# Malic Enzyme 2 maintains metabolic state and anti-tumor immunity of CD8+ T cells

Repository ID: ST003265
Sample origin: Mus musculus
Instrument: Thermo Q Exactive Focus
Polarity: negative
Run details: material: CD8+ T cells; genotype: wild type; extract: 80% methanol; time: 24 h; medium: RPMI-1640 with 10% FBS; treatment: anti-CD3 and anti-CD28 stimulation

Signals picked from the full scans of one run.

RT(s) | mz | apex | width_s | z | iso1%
1465 | 75.009 | 1.4e6 | 6 | - | -
1465 | 83.025 | 9.0e5 | 16 | - | -
1465 | 98.025 | 8.0e5 | 10 | - | -
1468 | 76.970 | 1.5e6 | 3 | - | -
1468 | 121.030 | 9.6e5 | 4 | - | -
1469 | 129.056 | 4.5e5 | 12 | - | -
1469 | 72.993 | 4.0e5 | 7 | - | -
1471 | 76.970 | 1.5e6 | 8 | - | -
1472 | 95.980 | 4.4e5 | 59 | - | -
1473 | 121.030 | 1.1e6 | 5 | - | -
1473 | 115.040 | 8.5e5 | 13 | - | -
1473 | 171.103 | 6.1e5 | 4 | - | -
1473 | 173.958 | 5.6e5 | 6 | - | -
1474 | 83.025 | 1.0e6 | 7 | 1 | 5
1475 | 202.027 | 2.8e5 | 22 | - | -
1475 | 246.982 | 1.8e5 | 92 | - | -
1476 | 76.970 | 1.6e6 | 4 | - | -
1476 | 173.958 | 6.4e5 | 15 | - | -
1477 | 178.984 | 2.8e5 | 5 | - | -
1477 | 228.932 | 1.6e5 | 122 | - | -
1478 | 98.025 | 8.7e5 | 24 | - | -
1479 | 76.970 | 1.6e6 | 5 | - | -
1479 | 171.139 | 8.1e5 | 13 | - | -
1479 | 176.984 | 6.9e5 | 24 | - | -
1480 | 146.966 | 5.4e5 | 9 | - | -
1483 | 83.025 | 1.0e6 | 8 | - | -
1484 | 121.030 | 1.1e6 | 16 | - | -
1485 | 75.009 | 1.6e6 | 20 | - | -
1486 | 162.960 | 1.6e5 | 37 | - | -
1491 | 202.988 | 3.4e5 | 13 | - | -
1493 | 75.009 | 1.3e6 | 3 | - | -
1493 | 155.002 | 1.2e6 | 35 | - | -
1494 | 101.025 | 2.6e5 | 18 | - | -
1495 | 76.970 | 1.9e6 | 14 | - | -
1495 | 171.139 | 8.3e5 | 6 | - | -
1495 | 129.056 | 4.3e5 | 29 | - | -
1496 | 202.027 | 1.9e5 | 7 | - | -
1498 | 173.958 | 6.9e5 | 10 | - | -
1499 | 85.004 | 1.2e6 | 11 | - | -
1499 | 146.966 | 7.0e5 | 17 | - | -
1499 | 91.030 | 1.5e5 | 6 | - | -
1499 | 90.020 | 1.3e5 | 16 | - | -
1500 | 75.009 | 2.1e6 | 6 | 1 | 3
1500 | 83.025 | 1.6e6 | 15 | 1 | 4
1500 | 121.030 | 1.3e6 | 46 | - | -
1500 | 98.025 | 1.3e6 | 8 | - | -
1500 | 72.993 | 7.6e5 | 16 | - | -
1500 | 171.103 | 6.4e5 | 29 | 1 | 16
1500 | 108.020 | 3.6e5 | 6 | - | -
1500 | 111.020 | 3.5e5 | 27 | - | -
1500 | 92.026 | 3.5e5 | 16 | - | -
1500 | 96.009 | 3.2e5 | 14 | - | -
1500 | 114.020 | 2.9e5 | 30 | - | -
1500 | 194.940 | 2.8e5 | 29 | - | -
1500 | 99.020 | 2.8e5 | 12 | - | -
1500 | 113.036 | 2.2e5 | 15 | - | -
1500 | 125.036 | 2.1e5 | 14 | - | -
1500 | 122.036 | 1.8e5 | 16 | - | -
1500 | 137.036 | 1.5e5 | 7 | - | -
1500 | 123.020 | 1.5e5 | 12 | - | -
1500 | 102.020 | 1.3e5 | 8 | - | -
1500 | 293.176 | 1.3e5 | 13 | - | -
1500 | 90.010 | 1.3e5 | 7 | - | -
1500 | 88.004 | 1.3e5 | 8 | - | -
1500 | 114.936 | 4.4e5 | 5 | - | -
1500 | 109.041 | 4.3e5 | 12 | - | -
1500 | 86.025 | 3.3e5 | 17 | - | -
1500 | 107.025 | 2.7e5 | 16 | - | -
1500 | 74.025 | 2.4e5 | 20 | - | -
1500 | 100.004 | 2.2e5 | 16 | - | -
1500 | 116.935 | 2.1e5 | 5 | - | -
1500 | 391.909 | 1.5e5 | 12 | - | -
1500 | 84.009 | 1.5e5 | 19 | - | -
1502 | 75.009 | 1.7e6 | 6 | - | -
1502 | 164.072 | 2.0e5 | 5 | - | -
1502 | 72.009 | 1.4e5 | 15 | - | -
1503 | 174.955 | 1.9e6 | 46 | - | -
1503 | 194.917 | 2.7e5 | 10 | - | -
1503 | 314.942 | 1.6e5 | 8 | - | -
1504 | 208.935 | 1.2e6 | 14 | - | -
1504 | 336.899 | 1.1e6 | 7 | 1 | 25
1504 | 288.890 | 9.9e5 | 6 | - | -
1504 | 210.932 | 4.9e5 | 12 | - | -
1504 | 176.907 | 4.5e5 | 7 | - | -
1504 | 335.903 | 3.5e5 | 6 | - | -
1504 | 366.867 | 3.0e5 | 6 | - | -
1504 | 276.932 | 2.6e5 | 7 | - | -
1504 | 360.935 | 2.3e5 | 5 | - | -
1504 | 414.876 | 2.2e5 | 6 | - | -
1504 | 154.950 | 1.9e5 | 5 | - | -
1504 | 117.001 | 1.4e5 | 7 | - | -
1504 | 76.988 | 1.3e5 | 10 | - | -
1504 | 175.955 | 1.3e5 | 15 | - | -
1505 | 272.895 | 1.3e6 | 8 | - | -
1505 | 254.884 | 1.1e6 | 8 | - | -
1505 | 200.961 | 8.7e5 | 11 | - | -
1505 | 176.936 | 5.5e5 | 9 | - | -
1505 | 270.879 | 5.0e5 | 6 | - | -
1505 | 300.968 | 4.4e5 | 6 | - | -
1505 | 312.899 | 4.4e5 | 9 | - | -
